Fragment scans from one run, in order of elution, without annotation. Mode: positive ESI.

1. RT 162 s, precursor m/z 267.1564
99.076 1
159.077 1
159.118 1
161.094 2
175.076 1
178.103 1
187.078 3
188.080 1
189.069 1
189.093 3
199.071 1
203.071 1
204.079 1
205.084 1
215.060 1
219.090 1
219.102 1
231.101 2
237.111 1
249.033 1
249.112 57
250.115 8
251.080 1
251.120 1
251.146 1
265.121 1
265.145 2
267.155 100

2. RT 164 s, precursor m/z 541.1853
95.011 54
99.047 39
113.136 42
167.030 34
175.068 41
181.043 51
187.085 41
197.034 35
204.072 36
219.012 36
230.927 36
231.128 44
235.085 37
239.094 38
255.043 36
266.106 50
267.104 47
267.150 40
269.163 54
282.144 45
329.090 55
345.163 45
358.204 36
365.133 45
399.160 58
479.193 100
498.475 36
522.192 43

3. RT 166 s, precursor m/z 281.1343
109.098 4
111.078 3
115.066 3
121.099 4
139.027 7
150.066 4
163.119 3
163.156 6
165.061 3
165.088 8
167.129 3
181.043 3
184.041 4
199.168 3
207.071 4
207.106 4
213.155 3
219.102 4
229.109 3
238.153 3
247.142 5
247.229 4
251.099 6
251.118 7
263.213 4
265.235 3
265.257 4
281.136 100

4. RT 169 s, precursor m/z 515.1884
175.087 11
181.047 14
202.028 9
219.031 10
241.022 10
249.108 11
250.097 8
252.135 11
257.134 9
259.098 8
265.142 15
267.159 27
269.164 16
271.114 11
283.105 10
299.116 8
305.114 9
307.091 10
324.156 13
337.092 9
341.033 12
357.136 8
429.227 9
441.093 9
467.127 11
467.181 10
513.275 13
515.195 100

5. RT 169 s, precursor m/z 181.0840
98.033 10
121.109 9
139.076 2
163.056 5
163.099 7
164.069 5
165.091 6
177.974 8
181.080 100

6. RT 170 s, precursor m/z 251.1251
93.068 5
170.063 6
174.097 7
190.159 3
190.960 5
233.118 4
234.100 3
235.004 4
251.124 100

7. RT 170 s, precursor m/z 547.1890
89.060 3
131.964 3
207.096 3
233.076 13
235.084 3
235.141 4
247.028 3
263.095 3
265.126 4
279.047 4
295.151 3
305.130 3
307.134 6
309.146 4
321.130 4
336.177 3
337.105 100
338.013 3
338.061 5
338.112 15
339.124 3
365.096 3
365.139 4
379.727 5
385.178 3
527.236 3
545.100 3
545.163 4

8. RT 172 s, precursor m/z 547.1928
87.037 6
89.060 5
133.046 6
133.083 32
175.093 7
177.111 54
180.136 7
221.139 12
225.089 5
233.079 24
252.988 5
262.118 5
265.148 8
267.143 7
269.067 8
284.151 7
319.221 5
337.019 6
337.104 100
338.094 17
339.110 6
385.100 5
394.128 5
397.237 5
415.244 6
545.059 5
545.140 6
545.188 24

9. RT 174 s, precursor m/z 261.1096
97.084 5
99.037 5
125.100 3
127.110 5
137.051 5
142.089 6
152.063 5
166.110 1
171.083 4
173.118 7
188.042 4
189.112 13
204.790 2
221.076 3
225.061 4
227.136 12
227.175 5
228.005 2
228.159 6
243.106 4
243.142 6
243.168 8
245.043 3
245.121 10
245.144 7
261.106 100

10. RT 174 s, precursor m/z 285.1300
123.082 20
159.121 15
167.139 10
174.977 11
178.170 12
185.122 10
199.069 12
204.150 14
206.074 10
211.106 10
220.138 13
223.204 10
231.014 15
231.141 9
233.076 10
237.050 13
247.090 10
247.205 9
248.244 10
251.117 13
265.242 12
266.135 11
266.161 11
267.168 12
268.149 9
276.019 10
283.148 46
285.129 100

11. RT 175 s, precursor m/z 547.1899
209.156 5
221.143 5
233.076 13
235.086 6
265.139 7
267.154 16
268.147 6
277.055 5
277.136 6
283.135 8
283.164 5
285.104 7
293.111 5
301.096 10
303.118 6
305.103 6
305.131 12
307.148 13
329.109 6
337.002 7
337.035 14
337.107 100
338.111 13
353.125 6
410.242 6
417.141 5
526.997 5
545.262 7

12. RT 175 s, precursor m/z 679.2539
177.094 4
181.054 3
219.108 4
233.054 4
249.104 5
261.112 5
267.160 3
313.030 4
325.167 3
336.977 5
337.012 3
337.104 42
338.084 6
338.121 4
339.081 7
347.148 4
349.349 3
365.136 100
366.067 3
366.146 26
367.186 5
367.218 5
368.111 3
415.076 3
443.116 3
501.133 3
534.938 3
541.969 4

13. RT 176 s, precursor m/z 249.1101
115.032 64
149.103 100
160.114 64
161.094 48
169.090 55
173.085 89
187.087 68
195.036 35
195.140 89
201.019 83
204.084 80
213.135 27
218.085 32
233.082 67

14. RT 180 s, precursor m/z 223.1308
85.068 4
95.021 4
97.065 5
105.035 4
135.076 3
164.085 4
167.063 4
181.123 9
189.031 2
190.023 2
205.125 3
207.146 5
219.040 1
223.130 100

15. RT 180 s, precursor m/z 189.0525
96.053 13
97.103 11
105.015 4
105.039 22
114.033 13
129.078 9
189.055 100

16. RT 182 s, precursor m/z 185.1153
111.077 10
127.097 6
167.110 8
181.082 6
181.105 11
185.114 100

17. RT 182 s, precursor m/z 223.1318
95.068 6
119.080 4
161.136 3
175.058 7
179.061 6
179.117 6
183.099 7
194.017 7
205.085 4
207.110 10
207.140 11
223.133 100

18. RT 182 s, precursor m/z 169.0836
95.083 5
105.034 12
106.018 9
111.044 7
116.004 8
116.990 5
123.122 5
141.057 5
141.094 9
153.076 8
153.093 7
166.054 10
169.080 100

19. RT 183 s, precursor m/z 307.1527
105.035 3
123.044 3
127.075 3
135.081 3
157.129 5
181.122 3
191.032 3
193.087 2
197.057 2
202.069 4
205.083 3
213.069 2
216.067 3
219.019 2
223.095 3
235.066 3
237.006 2
237.032 3
239.078 3
243.059 3
249.122 3
281.101 2
285.069 2
289.163 2
295.053 2
305.065 3
305.140 13
307.151 100

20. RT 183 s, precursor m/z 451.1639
95.092 100
137.035 58
179.072 67
181.013 59
187.012 98
189.109 62
192.077 83
215.016 70
219.087 79
222.124 89
233.118 62
246.082 74
247.075 74
267.151 72
269.048 93
269.142 56
272.110 58
279.124 90
280.077 100
293.102 57
318.190 60
333.149 69
339.010 69
341.244 73
343.111 65
379.117 62
436.196 60
449.222 59

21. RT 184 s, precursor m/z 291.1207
109.065 3
133.098 9
159.046 9
193.056 6
205.070 7
207.080 8
211.164 16
229.079 8
235.120 6
239.153 5
246.106 9
251.007 4
255.164 9
257.076 9
271.180 6
272.104 6
273.192 12
277.059 8
289.059 6
289.099 10
291.119 100

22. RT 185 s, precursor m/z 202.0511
96.053 70
107.044 88
121.104 70
149.136 58
175.073 100
182.046 58
189.123 93
192.076 61

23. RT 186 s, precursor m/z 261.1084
93.069 6
97.068 6
107.089 7
131.090 6
137.099 8
137.883 2
165.127 8
171.101 7
183.095 9
183.125 7
207.099 7
207.117 7
207.144 23
208.118 17
219.014 6
225.113 17
225.146 45
226.028 4
226.150 9
227.127 9
228.160 7
235.006 4
243.112 5
245.025 6
245.148 6
261.110 100

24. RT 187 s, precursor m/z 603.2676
153.024 4
181.050 9
185.078 3
209.047 8
223.098 3
227.063 8
233.071 4
245.065 17
246.077 4
255.078 3
263.084 29
264.064 5
281.085 3
289.112 4
293.125 4
305.143 5
307.148 3
337.099 7
338.113 4
365.128 5
365.158 9
401.112 3
413.155 4
415.163 100
416.170 17
417.167 7
433.163 6
601.219 3

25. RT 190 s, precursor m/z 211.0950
98.983 16
105.035 34
105.060 11
116.994 3
124.045 9
133.099 9
136.108 8
136.125 10
141.096 7
149.015 6
149.063 100
150.068 7
169.065 8
175.131 7
182.101 8
184.149 8
193.092 7
209.151 4
211.093 53

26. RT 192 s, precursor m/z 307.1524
127.078 6
135.081 5
183.067 4
189.098 6
197.055 4
202.994 4
207.120 3
247.097 5
249.149 5
267.090 4
272.060 5
277.099 3
279.001 5
287.164 5
289.187 7
290.146 3
291.090 3
291.170 5
297.016 2
299.070 5
303.211 2
305.070 4
305.124 4
305.165 4
305.229 2
305.250 3
305.277 2
307.153 100

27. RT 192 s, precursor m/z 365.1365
154.043 1
167.070 1
179.005 1
189.115 2
195.102 2
199.086 1
201.122 1
213.039 1
231.109 1
234.113 1
243.096 2
244.112 1
253.073 1
269.100 1
274.092 2
292.029 1
292.192 1
299.195 1
309.017 1
320.110 1
330.112 1
330.204 1
342.102 1
348.175 2
349.212 1
362.933 1
363.156 6
365.135 100

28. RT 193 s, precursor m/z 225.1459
105.037 9
109.092 9
111.076 8
119.075 7
123.084 16
125.062 18
144.094 8
161.119 8
163.112 12
164.087 6
165.047 7
165.097 8
166.076 6
167.089 8
169.120 7
173.074 8
191.037 9
191.097 9
191.115 8
206.122 7
207.096 8
207.145 12
209.114 9
209.147 8
215.021 5
217.055 9
225.145 100

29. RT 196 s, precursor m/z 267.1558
162.106 13
162.140 12
163.070 4
193.074 11
197.008 10
207.133 24
242.972 13
249.092 13
249.141 13
265.142 16
265.223 7
265.253 10
267.155 100

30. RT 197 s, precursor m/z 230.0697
100.987 6
105.032 100
106.036 7
144.979 12
145.015 8
149.057 32
150.064 49
160.990 39
163.015 14
163.031 11
179.002 21
181.010 6
181.042 16
182.038 6
196.931 7
197.015 42
197.999 5
198.030 8
207.058 21
211.035 8
211.097 10
212.101 17
212.157 6
213.102 8
214.992 11
215.021 98
216.024 7
217.034 5

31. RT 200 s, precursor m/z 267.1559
101.055 43
133.104 46
137.082 32
149.097 71
167.042 62
175.071 35
175.152 40
179.148 42
183.100 44
187.076 51
203.067 41
207.130 41
209.012 42
211.005 67
211.063 35
216.018 34
230.041 34
231.138 44
233.137 42
234.115 32
239.086 44
245.061 43
249.109 62
249.149 61
250.117 100
250.157 45
257.012 48
260.979 34

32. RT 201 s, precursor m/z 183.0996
109.092 2
109.106 3
113.951 4
123.043 3
127.057 3
141.958 5
159.969 8
161.103 2
165.079 4
175.993 2
177.955 2
183.099 100

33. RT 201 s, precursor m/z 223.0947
83.050 6
100.051 6
101.058 10
105.038 8
113.055 7
113.099 3
135.037 5
135.110 8
137.049 7
143.100 4
149.083 9
152.109 4
161.094 9
163.116 4
205.116 7
207.138 7
219.037 6
223.092 100

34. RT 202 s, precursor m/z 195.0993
97.994 9
135.127 9
163.020 7
168.106 7
169.108 8
176.151 8
177.121 6
178.115 10
183.069 6
195.099 100

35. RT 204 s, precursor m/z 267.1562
93.071 3
99.045 4
105.030 11
109.023 6
111.082 4
125.118 4
151.090 3
167.074 5
186.084 4
190.100 4
193.064 4
209.071 4
229.077 4
239.158 4
247.087 3
249.107 3
249.140 8
251.133 4
251.164 8
251.186 4
263.100 3
265.110 4
265.132 4
265.243 3
267.155 100

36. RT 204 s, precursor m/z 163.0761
97.995 27
105.033 100
107.080 26

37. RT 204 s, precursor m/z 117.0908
89.044 5
89.064 5
117.089 100

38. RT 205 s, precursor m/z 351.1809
94.060 3
105.037 5
123.040 5
155.045 4
183.114 4
191.061 4
211.135 4
235.091 33
236.063 4
241.003 3
248.104 3
253.109 4
277.090 9
282.138 4
293.070 4
293.147 14
299.045 3
307.136 5
307.151 8
315.129 4
317.144 3
325.153 3
333.179 5
333.213 3
349.122 4
349.160 11
349.224 4
351.183 100

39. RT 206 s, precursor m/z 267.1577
91.055 40
105.030 63
125.015 33
144.998 34
155.079 20
157.086 18
166.044 28
178.999 13
185.130 35
189.129 28
199.065 39
209.111 30
221.055 51
221.113 42
222.150 24
223.123 29
227.089 58
231.217 15
245.107 32
249.060 35
249.082 70
249.143 100
249.182 24
250.042 35
251.142 39
252.042 23
263.071 39
265.140 96

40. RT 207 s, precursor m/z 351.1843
149.053 5
151.101 6
151.116 4
152.065 3
156.085 4
174.070 5
181.050 3
234.839 4
235.086 28
236.099 4
239.095 4
253.108 3
268.148 4
270.136 4
271.093 4
277.106 4
289.179 4
293.136 8
307.133 3
313.196 4
316.125 3
327.092 4
328.158 4
335.228 4
349.128 4
349.159 14
349.201 8
351.184 100

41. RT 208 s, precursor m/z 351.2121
91.057 5
105.029 6
126.098 4
150.055 4
157.001 9
161.104 9
177.132 5
180.077 6
181.114 4
184.070 7
189.128 4
195.099 4
227.151 7
235.094 5
249.111 5
277.121 5
287.066 6
295.055 5
307.161 4
307.194 5
315.061 5
315.114 5
329.089 7
330.136 5
331.181 5
349.145 20
349.202 15
351.216 100

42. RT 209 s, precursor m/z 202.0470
87.034 11
96.075 9
114.035 10
141.088 5
147.122 7
183.105 9
185.064 8
202.049 100

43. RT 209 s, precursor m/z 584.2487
134.059 27
143.077 22
181.046 26
184.070 62
215.009 22
229.905 22
234.161 40
239.129 27
250.041 23
266.140 41
267.160 61
268.081 100
268.157 43
286.089 21
287.107 32
304.164 23
310.111 21
337.104 58
338.121 23
346.136 21
348.105 21
386.132 24
388.059 28
404.128 23
482.237 22
487.059 24
542.992 27
584.257 63

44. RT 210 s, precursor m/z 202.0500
105.036 71
118.951 69
137.135 55
160.953 40
162.017 100
179.001 53
183.152 13
185.029 53
185.122 49
196.995 23

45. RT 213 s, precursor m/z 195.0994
93.072 57
177.130 90
179.097 100
190.985 56

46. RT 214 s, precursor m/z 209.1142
99.026 3
99.042 4
105.022 4
105.036 6
105.075 6
109.027 4
111.043 7
119.074 6
127.071 3
133.100 3
149.060 31
153.069 7
154.098 5
163.106 3
167.037 3
167.152 5
191.108 4
191.144 6
197.052 3
209.114 100

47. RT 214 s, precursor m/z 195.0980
85.008 7
97.097 9
135.039 6
138.061 10
149.026 12
159.109 3
170.952 12
195.096 100

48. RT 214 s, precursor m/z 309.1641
95.077 7
97.091 7
111.115 7
113.952 7
123.117 8
127.044 9
163.077 11
167.104 6
169.110 6
175.102 8
183.104 9
203.137 7
207.070 8
211.165 6
223.126 6
229.109 6
233.179 6
245.046 13
268.034 6
276.208 6
286.069 6
293.127 7
293.215 6
307.105 10
307.152 16
307.173 11
307.209 6
309.169 100

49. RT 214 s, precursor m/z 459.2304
128.075 14
137.111 17
155.108 15
166.017 12
203.048 13
233.057 30
233.081 99
235.083 14
247.122 14
247.141 13
249.139 100
250.143 41
259.056 18
259.090 15
277.085 12
279.162 19
285.063 17
290.172 16
291.140 13
303.106 18
327.151 14
356.068 12
372.096 15
399.107 14
457.117 16
457.185 19
457.238 29
459.228 15

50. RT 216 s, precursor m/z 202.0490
96.931 12
97.102 15
135.081 11
153.954 9
160.995 12
162.032 9
178.970 7
183.095 16
183.140 7
187.132 16
202.046 100

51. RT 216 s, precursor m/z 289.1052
99.038 60
133.102 67
151.112 48
166.007 32
167.097 35
183.083 52
185.104 59
198.022 37
217.195 37
221.139 62
227.141 42
231.058 52
233.177 47
241.147 54
255.123 36
255.963 42
256.155 43
265.141 36
267.121 46
268.062 65
269.172 41
271.159 100
271.913 24
272.142 56
272.193 39
273.172 32
287.148 16

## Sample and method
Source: Homo sapiens
Acquired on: maXis
Study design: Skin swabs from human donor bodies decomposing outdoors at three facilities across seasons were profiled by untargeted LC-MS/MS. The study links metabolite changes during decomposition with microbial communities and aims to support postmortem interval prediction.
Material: skin swab
Treatment: decomposition of donor body outdoors
Clinical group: deceased
Extract: 80% methanol
Method: reverse phase C18, positive ESI, maXis II
Project: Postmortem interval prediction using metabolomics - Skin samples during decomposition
